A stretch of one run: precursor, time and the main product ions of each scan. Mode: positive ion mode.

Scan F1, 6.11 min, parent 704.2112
LARGE (above 33% of base peak): 704.2095 371.0989 355.0695. MEDIUM (8-33%): 445.1154 341.0168 429.0887 281.0492 223.0651. SMALL (below 8%): 297.0819 267.0030 373.0960 225.0573 285.0108 207.0314 299.0581 357.0696 225.0383 359.0249 372.1089 447.1085 299.0718 343.0111 342.0230 451.9764 451.9935 447.1488 443.7263 431.0810.

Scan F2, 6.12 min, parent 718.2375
LARGE (above 33% of base peak): 184.0732. MEDIUM (8-33%): 185.0759. SMALL (below 8%): 125.0001.

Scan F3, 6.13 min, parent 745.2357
LARGE (above 33% of base peak): 745.2380. MEDIUM (8-33%): 517.5203 59.0615. SMALL (below 8%): 684.8901 516.5062 355.0608.

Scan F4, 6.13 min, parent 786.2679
LARGE (above 33% of base peak): 786.2693 751.2239. MEDIUM (8-33%): 769.2395 355.0672 577.1418 751.2766. SMALL (below 8%): 735.1999 756.0392 739.5651 753.2164 740.5765 249.0892 755.5477 681.5037 281.0486 556.4865 771.4719 400.9863 221.0791 703.1787 207.0504.

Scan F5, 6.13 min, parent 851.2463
LARGE (above 33% of base peak): 851.2454. MEDIUM (8-33%): 791.5275 59.0623 372.1021. SMALL (below 8%): 816.2307 799.0627 556.5098 680.4860 816.2026 681.5295 356.0725 820.0406 740.5767 355.0648 341.0215 791.1227 371.0915 281.0443 739.5900.

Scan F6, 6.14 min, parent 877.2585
LARGE (above 33% of base peak): 877.2535 817.5676. MEDIUM (8-33%): 740.5810 739.5735 816.5457 517.2976 59.0630 741.5853 815.5558. SMALL (below 8%): 773.5430 556.5031 846.0198 195.0376 680.5222 535.3226 517.3198 755.5206 680.4909 59.0764 846.0371 816.5949 628.9777.

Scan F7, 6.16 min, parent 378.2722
LARGE (above 33% of base peak): 378.2746. MEDIUM (8-33%): 369.2704 162.9476 264.2701 257.9683. SMALL (below 8%): 184.0739 275.9766 180.9537 184.1361 222.0183 118.9184 268.9805 256.9666 224.9461 318.0032 240.0257 317.9592 279.0985 204.9391 136.9306 317.9756 71.0845.

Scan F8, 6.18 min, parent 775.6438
LARGE (above 33% of base peak): 717.5900. MEDIUM (8-33%): 184.0735 775.6445.

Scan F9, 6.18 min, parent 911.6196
LARGE (above 33% of base peak): 717.5914. MEDIUM (8-33%): 911.6196 184.0735.

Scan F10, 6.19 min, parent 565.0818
LARGE (above 33% of base peak): 371.0570. MEDIUM (8-33%): 195.0365 329.0063 565.0886. SMALL (below 8%): 310.9999.

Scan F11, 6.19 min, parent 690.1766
LARGE (above 33% of base peak): 690.1813 357.0688. MEDIUM (8-33%): 373.1011 359.0674 358.0683 375.0979 374.1010 283.0495 356.0714 355.0709. SMALL (below 8%): 299.0819 223.0631 431.0869 372.1031 371.1031 673.1577 225.0621 281.0518 282.0528 433.0843 432.0888 284.0477 301.0717 298.0858 224.0651 297.0853 300.0735 285.0480 268.9950 343.0182 377.0760 209.0297 268.0039 345.0116 269.9982 207.0315.

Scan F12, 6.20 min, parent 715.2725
LARGE (above 33% of base peak): 628.9920 715.2742. MEDIUM (8-33%): 195.0377. SMALL (below 8%): 300.0654 177.1327.

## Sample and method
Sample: method: positive ion mode; run type: standard; material: lipid standards
Data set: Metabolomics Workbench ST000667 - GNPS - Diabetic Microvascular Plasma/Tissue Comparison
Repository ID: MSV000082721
